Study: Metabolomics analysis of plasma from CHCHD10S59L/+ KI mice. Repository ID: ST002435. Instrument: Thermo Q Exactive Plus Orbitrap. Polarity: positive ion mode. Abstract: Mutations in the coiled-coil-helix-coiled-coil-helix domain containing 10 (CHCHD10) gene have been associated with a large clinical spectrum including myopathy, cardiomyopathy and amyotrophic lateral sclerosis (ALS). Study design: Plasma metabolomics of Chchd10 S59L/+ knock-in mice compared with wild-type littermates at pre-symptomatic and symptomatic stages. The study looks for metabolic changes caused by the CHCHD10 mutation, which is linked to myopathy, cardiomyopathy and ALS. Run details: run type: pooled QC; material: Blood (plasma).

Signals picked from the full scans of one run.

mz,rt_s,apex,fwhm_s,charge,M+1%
267.135,97,8.3e5,4,-,-
255.171,97,6.2e5,6,-,-
285.218,97,5.7e5,11,-,-
315.229,97,5.7e5,9,-,-
468.345,97,4.4e5,4,-,-
328.232,98,3.0e6,5,1,12
224.129,98,1.8e6,4,1,14
313.213,98,1.7e6,8,1,23
301.177,98,1.7e6,7,-,-
152.107,98,1.4e6,9,-,-
215.176,98,1.1e6,6,-,-
225.113,98,1.1e6,3,-,-
386.302,98,9.7e5,10,-,-
343.224,98,9.5e5,12,-,-
340.213,98,8.7e5,8,-,-
239.140,98,7.7e5,6,-,-
311.198,98,6.2e5,7,-,-
138.128,98,5.7e5,10,-,-
349.177,98,5.6e5,10,-,-
83.050,98,5.2e5,5,-,-
295.109,98,4.6e5,7,-,-
338.244,98,4.5e5,5,-,-
184.097,98,2.6e6,7,-,-
397.271,98,1.3e6,4,1,31
337.213,98,1.2e6,7,1,21
292.191,98,1.0e6,4,-,-
161.096,98,9.6e5,5,-,-
207.102,98,8.1e5,4,-,-
270.171,98,7.9e5,4,-,-
283.202,98,7.8e5,7,-,-
207.058,98,7.4e5,17,-,-
179.107,98,7.1e5,5,-,-
120.045,98,4.9e5,5,-,-
492.345,98,4.8e5,6,-,-
365.172,98,4.6e5,5,-,-
336.201,98,4.6e5,5,-,-
129.091,98,4.6e5,10,-,-
374.209,98,4.2e5,3,-,-
135.081,98,2.1e6,9,-,-
306.207,98,1.7e6,19,-,-
127.051,98,1.3e6,10,-,-
174.055,98,1.0e6,8,-,-
479.369,98,8.5e5,8,-,-
333.149,98,5.1e5,5,-,-
219.077,98,4.4e5,5,-,-
166.123,98,4.1e5,12,-,-
182.082,98,4.0e5,7,-,-
240.160,99,9.9e5,4,-,-
136.076,99,6.4e5,4,-,-
335.197,99,2.1e6,6,-,-
321.218,99,1.0e6,10,-,-
251.150,99,5.1e5,6,-,-
254.103,99,5.0e5,4,-,-
198.113,99,4.4e5,7,-,-
245.060,99,4.0e5,10,-,-
478.365,99,2.7e6,8,-,-
358.243,99,1.9e6,8,-,-
251.078,99,9.2e5,8,-,-
225.087,99,6.7e5,5,-,-
170.082,99,6.6e5,6,-,-
359.255,99,5.8e5,8,-,-
237.160,99,5.3e5,12,-,-
240.124,99,4.9e5,8,-,-
311.104,99,4.2e5,9,-,-
375.179,99,6.2e5,11,-,-
137.046,100,2.3e6,8,-,-
381.213,100,5.6e5,9,-,-
239.103,100,4.9e5,6,-,-
179.111,100,1.6e6,28,-,-
114.038,100,7.9e5,6,-,-
225.160,100,8.6e5,10,-,-
120.012,100,7.9e5,4,-,-
223.027,100,7.3e5,5,-,-
96.009,100,4.8e5,5,-,-
199.144,100,4.7e5,9,-,-
245.077,100,1.5e6,6,-,-
147.056,100,5.9e5,10,-,-
124.053,100,5.3e5,6,-,-
258.134,100,4.8e5,5,-,-
298.098,101,1.8e6,8,1,17
192.069,101,1.0e6,4,-,-
158.060,101,6.2e5,7,-,-
211.097,101,5.8e5,4,-,-
267.181,101,5.1e5,9,-,-
227.212,101,4.3e5,12,-,-
150.059,101,4.3e5,3,-,-
175.087,101,2.8e6,8,-,-
247.108,101,1.6e6,8,-,-
263.122,101,8.4e5,3,-,-
251.097,101,7.4e5,8,-,-
162.055,101,5.6e5,10,-,-
132.045,101,5.1e5,8,-,-
228.124,101,2.8e6,5,-,-
436.162,101,1.1e6,8,-,-
252.160,101,6.8e5,6,-,-
305.223,101,6.7e5,10,-,-
209.139,101,6.1e5,8,-,-
176.038,101,6.0e5,4,-,-
223.145,101,5.4e5,9,-,-
144.066,101,2.6e6,8,-,-
